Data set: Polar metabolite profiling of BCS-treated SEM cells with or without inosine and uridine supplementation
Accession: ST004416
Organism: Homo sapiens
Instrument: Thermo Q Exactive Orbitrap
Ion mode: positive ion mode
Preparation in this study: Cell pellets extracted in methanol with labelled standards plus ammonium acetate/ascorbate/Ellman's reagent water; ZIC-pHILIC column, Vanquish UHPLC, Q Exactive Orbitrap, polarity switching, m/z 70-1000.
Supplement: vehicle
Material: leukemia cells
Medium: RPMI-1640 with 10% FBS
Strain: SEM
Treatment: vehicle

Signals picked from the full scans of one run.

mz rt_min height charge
650.395 2.14 1.2e7 2
628.381 2.14 1.1e7 2
606.370 2.14 9.8e6 1
399.247 2.14 6.7e6 2
335.105 2.14 5.5e6 1
512.986 2.14 3.0e6 3
527.661 2.14 2.5e6 -
483.634 2.14 2.4e6 3
176.071 2.14 2.2e6 -
585.359 2.14 2.1e6 1
740.463 2.14 1.8e6 -
327.008 2.14 1.4e6 -
368.719 2.14 1.2e6 2
469.293 2.14 1.1e6 -
557.680 2.14 9.4e5 -
390.732 2.14 9.1e5 -
384.295 2.14 8.9e5 -
736.431 2.16 8.3e6 1
868.509 2.16 2.2e6 -
379.248 2.16 1.4e6 -
784.489 2.16 1.2e6 -
226.180 2.18 2.8e7 1
244.190 2.18 1.6e7 1
648.379 2.18 1.3e7 1
692.405 2.18 1.2e7 1
584.356 2.18 7.9e6 2
608.385 2.18 5.6e6 1
780.457 2.18 5.6e6 -
652.411 2.18 4.4e6 -
160.043 2.18 4.2e6 -
696.436 2.18 3.0e6 -
496.304 2.18 1.8e6 2
180.175 2.18 1.2e6 -
528.330 2.18 9.2e5 -
606.871 2.20 5.3e6 2
518.318 2.20 3.2e6 2
355.220 2.20 2.3e6 2
542.671 2.20 1.8e6 -
198.185 2.20 1.6e6 -
401.262 2.20 1.3e6 2
572.021 2.20 1.1e6 -
423.275 2.20 8.8e5 -
562.343 2.22 6.3e6 2
377.233 2.22 5.1e6 2
540.330 2.22 4.1e6 2
471.072 2.22 2.6e6 -
309.227 2.22 1.7e6 -
474.291 2.22 1.1e6 -
208.170 2.22 9.6e5 -
302.243 2.22 8.6e5 -
604.354 2.24 1.3e7 1
212.164 2.24 8.5e6 1
564.358 2.24 6.0e6 1
230.175 2.24 3.5e6 1
468.959 2.24 1.6e6 -
163.075 2.24 1.4e6 -
357.235 2.24 1.4e6 -
346.706 2.24 1.3e6 2
560.327 2.26 1.1e7 1
520.333 2.26 6.7e6 1
476.306 2.26 5.8e6 1
454.283 2.26 8.5e5 -
516.301 2.28 8.9e6 1
149.060 2.28 3.2e6 1
240.162 2.28 1.4e6 -
295.211 2.28 9.7e5 -
241.170 2.29 8.0e6 1
472.275 2.29 6.0e6 1
198.149 2.29 5.5e6 1
432.280 2.29 4.9e6 1
388.253 2.29 3.9e6 1
343.295 2.29 3.0e6 1
428.248 2.29 2.4e6 1
251.185 2.29 2.3e6 -
216.159 2.29 1.8e6 -
216.196 2.29 1.2e6 -
260.185 2.29 1.0e6 -
258.170 2.29 1.0e6 -
214.180 2.29 1.0e6 -
163.133 2.29 9.9e5 -
237.169 2.31 8.7e5 -
344.227 2.33 2.7e6 1
300.201 2.35 2.1e6 -
283.175 2.37 1.5e6 -
184.133 2.37 1.1e6 -
239.066 2.39 2.4e6 -
239.149 2.45 7.6e6 1
256.175 2.45 1.7e6 -
87.399 2.45 8.5e5 -
192.160 2.54 8.5e5 -
195.123 2.56 7.7e6 1
114.091 2.60 2.7e6 1
167.082 2.62 1.5e6 -
142.123 2.62 9.8e5 -
417.020 2.62 9.0e5 -
170.118 2.66 2.9e6 -
188.128 2.66 9.7e5 -
151.096 2.72 3.5e6 1
170.045 2.79 1.3e6 -
246.170 2.83 9.5e5 -
878.876 2.93 1.1e6 1
466.907 2.95 2.3e6 1
873.920 2.95 1.0e6 1
477.950 2.97 3.6e6 1
353.116 2.97 1.7e6 -
450.933 2.99 9.6e6 1
123.055 2.99 2.1e6 -
239.066 2.99 1.6e6 1
232.154 3.04 7.6e6 1
445.977 3.06 1.5e8 -
165.048 3.06 1.1e6 -
127.039 3.08 8.6e6 1
289.091 3.10 1.1e7 1
446.980 3.12 2.6e7 -
447.973 3.12 1.9e7 1
445.945 3.12 9.7e5 -
257.076 3.14 3.7e6 1
410.940 3.14 2.1e6 1
185.092 3.20 3.7e6 1
221.121 3.20 1.2e6 -
445.952 3.22 9.0e5 -
170.081 3.37 2.7e6 1
130.159 3.37 2.5e6 -
220.118 3.39 1.2e7 -
649.464 3.43 9.5e5 -
129.104 3.52 8.7e5 -
130.159 3.58 2.6e6 -
180.087 3.60 5.6e6 1
130.159 3.77 3.0e6 -
114.066 3.77 1.3e6 -
143.081 3.79 1.0e6 -
136.062 3.81 4.7e6 1
167.090 3.85 1.3e6 -
124.087 3.85 8.6e5 -
176.113 3.89 1.9e7 -
120.081 3.89 6.8e6 -
126.101 3.89 1.0e6 -
128.101 3.89 9.8e5 -
129.105 3.91 1.1e7 -
289.055 3.92 4.4e6 1
117.085 3.92 3.2e6 1
175.110 3.92 1.8e6 -
166.086 3.94 1.3e7 -
130.159 3.94 3.1e6 -
114.066 3.94 2.7e6 -
172.106 3.96 1.5e6 -
128.101 3.96 8.6e5 -
89.997 3.98 1.0e6 -
86.096 4.06 1.1e6 -
139.119 4.08 2.7e6 -
92.110 4.15 1.4e6 -
86.096 4.17 3.4e6 -
130.159 4.27 3.5e6 -
204.123 4.27 2.9e6 -
132.102 4.33 1.8e7 -
129.105 4.37 2.4e6 -
139.119 4.39 1.1e7 -
413.983 4.39 2.6e6 -
89.997 4.39 1.2e6 -
173.092 4.39 9.5e5 1
413.968 4.39 9.0e5 -
120.065 4.40 1.4e6 1
414.035 4.40 1.3e6 -
202.071 4.48 1.2e6 -
86.096 4.52 5.2e6 -
192.087 4.52 2.0e6 1
414.005 4.54 2.8e8 1
809.977 4.54 2.6e7 -
811.975 4.54 6.1e6 -
378.968 4.54 3.4e6 -
442.037 4.54 2.8e6 -
187.180 4.60 2.9e6 1
92.110 4.60 2.4e6 -
414.034 4.63 1.3e6 -
139.119 4.65 1.2e7 -
810.980 4.65 9.1e6 -
86.096 4.65 7.3e6 -
413.994 4.65 4.1e6 -
89.997 4.65 1.2e6 -
812.977 4.67 2.0e6 1
245.065 4.81 1.5e6 -
118.086 4.83 4.4e7 1
132.102 4.83 3.2e7 1
139.119 4.83 1.7e7 -
86.096 4.83 1.1e7 1
92.110 4.83 4.2e6 -
263.076 4.83 3.2e6 1
442.037 4.88 2.6e6 1
127.061 4.92 9.6e5 -
104.053 4.96 1.2e6 -
150.058 4.98 1.6e7 1
109.063 4.98 1.6e6 -
158.068 4.98 1.2e6 -
199.108 4.98 1.1e6 -
156.072 5.00 2.7e7 -
138.049 5.00 9.8e6 -
133.032 5.00 7.1e6 -
155.069 5.02 1.3e6 -
205.097 5.04 3.5e6 1
216.134 5.04 1.2e6 -
